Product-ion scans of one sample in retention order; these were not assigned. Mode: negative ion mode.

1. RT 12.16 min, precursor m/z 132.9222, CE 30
| m/z | rel. int. |
|---|---|
| 71.012 | 5 |
| 90.008 | 6 |
| 107.035 | 7 |
| 115.002 | 8 |
| 115.919 | 100 |
| 116.920 | 7 |
| 132.921 | 12 |

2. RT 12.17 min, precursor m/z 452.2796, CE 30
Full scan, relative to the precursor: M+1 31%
| m/z | rel. int. |
|---|---|
| 61.987 | 10 |
| 196.037 | 10 |
| 255.234 | 100 |
| 256.237 | 9 |

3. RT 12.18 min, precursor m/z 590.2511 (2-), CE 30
| m/z | rel. int. |
|---|---|
| 85.028 | 49 |
| 101.023 | 30 |
| 113.023 | 90 |
| 305.250 | 57 |
| 581.245 | 100 |
| 581.748 | 63 |
| 781.386 | 81 |
| 782.390 | 32 |
| 943.437 | 31 |
| 961.448 | 59 |

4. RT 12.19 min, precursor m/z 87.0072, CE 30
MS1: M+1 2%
| m/z | rel. int. |
|---|---|
| 59.012 | 4 |
| 59.984 | 3 |
| 79.078 | 3 |
| 87.007 | 100 |

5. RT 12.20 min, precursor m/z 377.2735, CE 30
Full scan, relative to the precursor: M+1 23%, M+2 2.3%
| m/z | rel. int. |
|---|---|
| 74.805 | 71 |
| 109.277 | 88 |
| 156.975 | 100 |
| 353.661 | 79 |

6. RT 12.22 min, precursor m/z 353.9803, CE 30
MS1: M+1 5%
| m/z | rel. int. |
|---|---|
| 61.987 | 3 |
| 75.049 | 1 |
| 87.999 | 18 |
| 116.926 | 2 |
| 127.099 | 1 |
| 135.883 | 1 |
| 137.996 | 5 |
| 153.991 | 2 |
| 353.980 | 100 |

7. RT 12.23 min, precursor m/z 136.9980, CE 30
| m/z | rel. int. |
|---|---|
| 65.997 | 10 |
| 80.963 | 6 |
| 93.033 | 100 |
| 93.044 | 13 |
| 94.028 | 8 |
| 99.924 | 12 |
| 109.003 | 84 |

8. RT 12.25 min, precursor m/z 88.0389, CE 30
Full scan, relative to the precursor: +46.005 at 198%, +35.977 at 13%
| m/z | rel. int. |
|---|---|
| 59.012 | 6 |
| 71.012 | 4 |
| 72.991 | 1 |
| 88.039 | 100 |

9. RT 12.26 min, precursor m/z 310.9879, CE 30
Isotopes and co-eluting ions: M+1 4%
| m/z | rel. int. |
|---|---|
| 107.138 | 4 |
| 134.046 | 32 |
| 134.176 | 4 |
| 237.991 | 100 |
| 244.996 | 20 |
| 293.212 | 6 |
| 310.988 | 70 |

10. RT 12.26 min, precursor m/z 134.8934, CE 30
| m/z | rel. int. |
|---|---|
| 92.024 | 4 |
| 99.924 | 1 |
| 134.893 | 100 |

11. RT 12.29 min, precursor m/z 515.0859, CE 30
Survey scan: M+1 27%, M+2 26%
| m/z | rel. int. |
|---|---|
| 61.987 | 9 |
| 347.012 | 100 |
| 348.013 | 14 |
| 461.100 | 18 |
| 462.103 | 3 |

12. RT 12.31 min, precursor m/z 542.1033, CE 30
| m/z | rel. int. |
|---|---|
| 61.987 | 100 |
| 255.233 | 31 |
| 256.237 | 46 |
| 257.239 | 6 |

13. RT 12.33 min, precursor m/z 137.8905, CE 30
| m/z | rel. int. |
|---|---|
| 65.997 | 5 |
| 93.033 | 40 |
| 93.044 | 6 |
| 94.028 | 10 |
| 94.036 | 6 |
| 95.023 | 3 |
| 99.924 | 8 |
| 109.003 | 42 |
| 110.006 | 3 |
| 137.891 | 100 |

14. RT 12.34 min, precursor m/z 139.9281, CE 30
| m/z | rel. int. |
|---|---|
| 68.012 | 4 |
| 96.007 | 4 |
| 96.044 | 10 |
| 97.930 | 100 |
| 98.023 | 12 |
| 99.924 | 11 |
| 107.938 | 7 |
| 111.007 | 4 |
| 139.928 | 10 |

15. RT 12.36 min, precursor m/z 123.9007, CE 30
| m/z | rel. int. |
|---|---|
| 66.033 | 19 |
| 80.049 | 8 |
| 81.033 | 3 |
| 82.028 | 3 |
| 94.028 | 100 |
| 95.013 | 11 |
| 95.032 | 3 |
| 96.044 | 24 |
| 122.023 | 6 |
| 123.901 | 95 |

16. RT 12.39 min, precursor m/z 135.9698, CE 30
| m/z | rel. int. |
|---|---|
| 65.997 | 6 |
| 80.964 | 11 |
| 92.024 | 46 |
| 92.049 | 7 |
| 93.033 | 47 |
| 93.044 | 7 |
| 99.924 | 13 |
| 108.044 | 3 |
| 109.003 | 40 |
| 135.970 | 100 |

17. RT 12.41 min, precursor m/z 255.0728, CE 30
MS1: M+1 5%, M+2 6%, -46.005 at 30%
| m/z | rel. int. |
|---|---|
| 113.083 | 14 |
| 116.927 | 14 |
| 118.842 | 13 |
| 145.874 | 13 |
| 205.061 | 14 |
| 219.845 | 100 |

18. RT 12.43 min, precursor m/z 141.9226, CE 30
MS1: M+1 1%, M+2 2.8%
| m/z | rel. int. |
|---|---|
| 99.924 | 100 |
| 100.924 | 8 |
| 109.933 | 12 |
| 141.923 | 13 |

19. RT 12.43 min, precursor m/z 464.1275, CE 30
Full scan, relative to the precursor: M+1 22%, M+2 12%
| m/z | rel. int. |
|---|---|
| 61.987 | 100 |

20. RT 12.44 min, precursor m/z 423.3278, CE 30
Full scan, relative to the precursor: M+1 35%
| m/z | rel. int. |
|---|---|
| 61.987 | 95 |
| 94.979 | 3 |
| 205.159 | 25 |
| 423.328 | 100 |

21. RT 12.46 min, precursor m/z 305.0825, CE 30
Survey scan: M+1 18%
| m/z | rel. int. |
|---|---|
| 68.024 | 1 |
| 103.133 | 1 |
| 108.020 | 4 |
| 121.964 | 1 |
| 191.068 | 8 |
| 249.092 | 2 |
| 264.056 | 1 |
| 277.088 | 20 |
| 278.091 | 1 |
| 305.083 | 100 |

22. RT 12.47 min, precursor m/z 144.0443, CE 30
| m/z | rel. int. |
|---|---|
| 74.023 | 5 |
| 83.049 | 5 |
| 99.924 | 29 |
| 100.075 | 5 |
| 100.924 | 12 |
| 100.932 | 6 |
| 101.923 | 30 |
| 101.929 | 4 |
| 115.919 | 100 |
| 144.045 | 56 |

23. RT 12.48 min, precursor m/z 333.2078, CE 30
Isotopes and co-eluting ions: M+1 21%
| m/z | rel. int. |
|---|---|
| 113.096 | 21 |
| 154.946 | 100 |
| 172.957 | 17 |
| 191.107 | 8 |
| 219.103 | 23 |
| 235.136 | 13 |
| 271.208 | 8 |
| 279.115 | 18 |
| 289.182 | 19 |
| 315.197 | 18 |

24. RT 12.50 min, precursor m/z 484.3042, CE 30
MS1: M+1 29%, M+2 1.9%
| m/z | rel. int. |
|---|---|
| 61.987 | 100 |
| 82.952 | 6 |
| 377.318 | 4 |
| 421.309 | 57 |
| 422.313 | 7 |

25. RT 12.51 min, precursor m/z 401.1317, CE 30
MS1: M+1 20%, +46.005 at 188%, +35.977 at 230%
| m/z | rel. int. |
|---|---|
| 251.025 | 7 |
| 269.035 | 100 |
| 270.036 | 9 |
| 287.044 | 5 |

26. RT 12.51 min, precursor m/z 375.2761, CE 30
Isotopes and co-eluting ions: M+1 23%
| m/z | rel. int. |
|---|---|
| 79.956 | 100 |
| 92.121 | 24 |
| 98.918 | 20 |
| 324.031 | 22 |

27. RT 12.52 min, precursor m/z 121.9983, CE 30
| m/z | rel. int. |
|---|---|
| 61.987 | 13 |
| 65.997 | 16 |
| 66.033 | 4 |
| 94.028 | 100 |
| 94.979 | 3 |
| 95.012 | 19 |
| 121.999 | 14 |

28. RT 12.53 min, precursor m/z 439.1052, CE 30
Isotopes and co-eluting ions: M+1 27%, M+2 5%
| m/z | rel. int. |
|---|---|
| 61.987 | 100 |
| 78.957 | 56 |
| 140.011 | 25 |
| 196.038 | 46 |
| 197.041 | 17 |
| 198.041 | 21 |
| 241.243 | 15 |
| 269.035 | 99 |
| 299.142 | 15 |
| 399.399 | 15 |

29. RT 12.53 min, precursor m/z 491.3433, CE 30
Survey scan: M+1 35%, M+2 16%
| m/z | rel. int. |
|---|---|
| 433.264 | 100 |
| 434.266 | 20 |

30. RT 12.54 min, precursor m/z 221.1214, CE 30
| m/z | rel. int. |
|---|---|
| 70.983 | 21 |
| 71.049 | 49 |
| 73.039 | 22 |
| 121.028 | 38 |
| 134.036 | 100 |
| 169.858 | 27 |
| 206.022 | 43 |

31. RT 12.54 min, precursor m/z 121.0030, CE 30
| m/z | rel. int. |
|---|---|
| 61.987 | 42 |
| 65.997 | 82 |
| 66.033 | 4 |
| 70.028 | 6 |
| 93.008 | 4 |
| 93.033 | 6 |
| 94.028 | 100 |
| 121.004 | 35 |

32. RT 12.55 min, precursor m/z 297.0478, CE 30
| m/z | rel. int. |
|---|---|
| 73.099 | 1 |
| 149.009 | 34 |
| 192.850 | 1 |
| 264.985 | 17 |
| 281.016 | 27 |
| 282.998 | 5 |
| 297.048 | 100 |

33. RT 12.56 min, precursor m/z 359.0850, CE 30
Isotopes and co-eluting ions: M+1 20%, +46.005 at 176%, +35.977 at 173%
| m/z | rel. int. |
|---|---|
| 61.987 | 4 |
| 94.979 | 4 |
| 208.977 | 11 |
| 210.955 | 3 |
| 226.987 | 100 |
| 227.988 | 11 |
| 251.024 | 4 |
| 269.035 | 78 |
| 270.036 | 11 |
| 323.207 | 4 |

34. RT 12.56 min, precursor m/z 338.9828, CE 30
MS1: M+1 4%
| m/z | rel. int. |
|---|---|
| 65.997 | 100 |
| 163.112 | 11 |
| 338.983 | 43 |

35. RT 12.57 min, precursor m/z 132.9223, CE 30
| m/z | rel. int. |
|---|---|
| 71.012 | 5 |
| 90.008 | 8 |
| 107.035 | 7 |
| 115.003 | 7 |
| 115.920 | 100 |
| 116.920 | 11 |
| 132.922 | 12 |

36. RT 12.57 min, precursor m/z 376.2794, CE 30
| m/z | rel. int. |
|---|---|
| 61.987 | 100 |
| 71.064 | 24 |
| 77.067 | 27 |
| 116.927 | 31 |
| 152.104 | 26 |
| 169.884 | 25 |
| 171.841 | 30 |
| 188.896 | 27 |
| 270.867 | 27 |
| 349.244 | 30 |

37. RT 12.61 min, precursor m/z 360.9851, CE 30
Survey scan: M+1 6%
| m/z | rel. int. |
|---|---|
| 226.986 | 4 |
| 227.987 | 9 |
| 228.984 | 10 |
| 249.990 | 5 |
| 269.035 | 4 |
| 270.035 | 8 |
| 271.033 | 4 |
| 287.989 | 70 |
| 325.221 | 11 |
| 360.985 | 100 |

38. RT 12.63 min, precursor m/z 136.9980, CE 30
| m/z | rel. int. |
|---|---|
| 65.997 | 12 |
| 93.033 | 100 |
| 94.028 | 10 |
| 99.924 | 15 |
| 109.003 | 87 |

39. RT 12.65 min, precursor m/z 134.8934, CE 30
| m/z | rel. int. |
|---|---|
| 92.024 | 4 |
| 99.924 | 1 |
| 134.894 | 100 |

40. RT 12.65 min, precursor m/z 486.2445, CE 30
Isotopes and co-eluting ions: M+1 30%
| m/z | rel. int. |
|---|---|
| 61.987 | 3 |
| 82.953 | 6 |
| 227.065 | 3 |
| 371.217 | 100 |
| 372.220 | 14 |

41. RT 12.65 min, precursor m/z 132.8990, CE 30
| m/z | rel. int. |
|---|---|
| 71.012 | 3 |
| 90.008 | 4 |
| 99.924 | 3 |
| 107.035 | 5 |
| 115.002 | 6 |
| 115.919 | 87 |
| 116.919 | 6 |
| 132.899 | 100 |

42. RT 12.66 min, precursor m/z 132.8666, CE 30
| m/z | rel. int. |
|---|---|
| 71.012 | 5 |
| 90.009 | 5 |
| 107.035 | 4 |
| 115.002 | 7 |
| 115.919 | 100 |
| 116.920 | 8 |
| 132.867 | 48 |

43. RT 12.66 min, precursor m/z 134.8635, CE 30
| m/z | rel. int. |
|---|---|
| 92.024 | 100 |
| 99.924 | 39 |
| 134.866 | 51 |

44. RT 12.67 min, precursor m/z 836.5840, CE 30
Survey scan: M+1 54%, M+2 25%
| m/z | rel. int. |
|---|---|
| 59.012 | 8 |
| 78.957 | 8 |
| 152.995 | 4 |
| 229.196 | 12 |
| 283.243 | 71 |
| 327.234 | 100 |
| 328.237 | 11 |
| 377.247 | 3 |
| 448.323 | 17 |
| 466.331 | 50 |

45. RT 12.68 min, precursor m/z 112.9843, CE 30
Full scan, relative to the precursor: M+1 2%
| m/z | rel. int. |
|---|---|
| 57.033 | 3 |
| 68.994 | 100 |
| 69.033 | 4 |
| 85.003 | 11 |
| 85.028 | 11 |
| 112.984 | 8 |

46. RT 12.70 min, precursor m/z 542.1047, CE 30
| m/z | rel. int. |
|---|---|
| 61.987 | 28 |
| 224.069 | 10 |
| 225.073 | 5 |
| 255.233 | 66 |
| 256.237 | 100 |
| 257.240 | 13 |
| 481.314 | 13 |
| 482.315 | 4 |

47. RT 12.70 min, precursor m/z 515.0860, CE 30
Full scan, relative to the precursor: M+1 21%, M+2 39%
| m/z | rel. int. |
|---|---|
| 61.987 | 5 |
| 68.994 | 4 |
| 112.984 | 17 |
| 347.012 | 100 |
| 348.012 | 15 |
| 461.099 | 18 |
| 462.102 | 4 |

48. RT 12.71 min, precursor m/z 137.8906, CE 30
| m/z | rel. int. |
|---|---|
| 65.997 | 7 |
| 93.033 | 41 |
| 93.044 | 7 |
| 94.028 | 13 |
| 94.036 | 5 |
| 95.023 | 2 |
| 99.924 | 10 |
| 109.003 | 48 |
| 110.006 | 4 |
| 137.891 | 100 |

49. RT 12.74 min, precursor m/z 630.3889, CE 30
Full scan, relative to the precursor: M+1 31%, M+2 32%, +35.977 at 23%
| m/z | rel. int. |
|---|---|
| 126.018 | 44 |
| 127.050 | 52 |
| 164.071 | 81 |
| 226.218 | 22 |
| 283.240 | 100 |
| 319.178 | 36 |
| 337.251 | 13 |
| 376.201 | 14 |
| 586.399 | 18 |
| 630.390 | 72 |

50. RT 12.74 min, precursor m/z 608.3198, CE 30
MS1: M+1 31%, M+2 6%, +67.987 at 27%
| m/z | rel. int. |
|---|---|
| 112.984 | 100 |
| 255.233 | 3 |

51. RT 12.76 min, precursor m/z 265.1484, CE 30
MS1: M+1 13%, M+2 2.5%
| m/z | rel. int. |
|---|---|
| 96.959 | 23 |
| 265.149 | 100 |

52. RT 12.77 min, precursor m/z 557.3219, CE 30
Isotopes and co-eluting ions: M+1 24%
| m/z | rel. int. |
|---|---|
| 61.987 | 100 |
| 152.995 | 6 |
| 255.233 | 8 |
| 281.251 | 3 |

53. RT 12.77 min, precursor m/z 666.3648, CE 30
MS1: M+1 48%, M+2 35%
| m/z | rel. int. |
|---|---|
| 126.019 | 31 |
| 127.050 | 27 |
| 164.071 | 39 |
| 181.061 | 14 |
| 265.149 | 37 |
| 283.240 | 45 |
| 319.178 | 12 |
| 586.395 | 12 |
| 630.389 | 100 |
| 631.395 | 15 |

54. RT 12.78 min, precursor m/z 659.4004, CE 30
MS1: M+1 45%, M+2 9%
| m/z | rel. int. |
|---|---|
| 61.987 | 19 |
| 126.018 | 9 |
| 127.051 | 8 |
| 130.086 | 21 |
| 226.217 | 5 |
| 283.240 | 35 |
| 285.195 | 6 |
| 337.253 | 6 |
| 596.406 | 100 |
| 597.410 | 15 |

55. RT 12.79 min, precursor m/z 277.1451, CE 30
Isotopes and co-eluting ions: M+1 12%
| m/z | rel. int. |
|---|---|
| 121.028 | 100 |
| 122.031 | 4 |
| 233.191 | 9 |
| 277.146 | 11 |

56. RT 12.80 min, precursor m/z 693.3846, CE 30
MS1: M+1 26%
| m/z | rel. int. |
|---|---|
| 61.987 | 8 |
| 126.018 | 23 |
| 127.050 | 12 |
| 129.974 | 8 |
| 152.995 | 11 |
| 164.071 | 23 |
| 226.218 | 7 |
| 283.241 | 37 |
| 630.389 | 100 |
| 631.391 | 12 |

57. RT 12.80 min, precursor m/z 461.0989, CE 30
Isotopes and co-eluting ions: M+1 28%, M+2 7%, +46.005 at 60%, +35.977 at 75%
| m/z | rel. int. |
|---|---|
| 61.987 | 6 |
| 85.028 | 6 |
| 119.009 | 4 |
| 156.955 | 4 |
| 271.219 | 5 |
| 329.002 | 52 |
| 347.012 | 33 |
| 443.092 | 8 |
| 461.099 | 100 |

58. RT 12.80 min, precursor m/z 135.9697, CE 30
| m/z | rel. int. |
|---|---|
| 65.997 | 4 |
| 80.964 | 8 |
| 92.024 | 45 |
| 92.049 | 7 |
| 93.033 | 59 |
| 93.044 | 8 |
| 99.924 | 20 |
| 108.044 | 6 |
| 109.003 | 52 |
| 135.970 | 100 |

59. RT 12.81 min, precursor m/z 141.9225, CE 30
| m/z | rel. int. |
|---|---|
| 99.924 | 100 |
| 100.924 | 8 |
| 109.933 | 11 |
| 141.923 | 12 |

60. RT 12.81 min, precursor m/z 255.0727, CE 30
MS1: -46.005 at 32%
| m/z | rel. int. |
|---|---|
| 57.033 | 49 |
| 189.775 | 46 |
| 211.207 | 100 |

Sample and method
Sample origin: Mus musculus
Acquired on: Thermo Q Exactive Orbitrap
Sample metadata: treatment: unilateral ischemia-reperfusion (UIR); time: day 21 after surgery; strain: C57BL/6; method: negative mode; material: kidney; fg-4592(10 mg/kg): 10
Study: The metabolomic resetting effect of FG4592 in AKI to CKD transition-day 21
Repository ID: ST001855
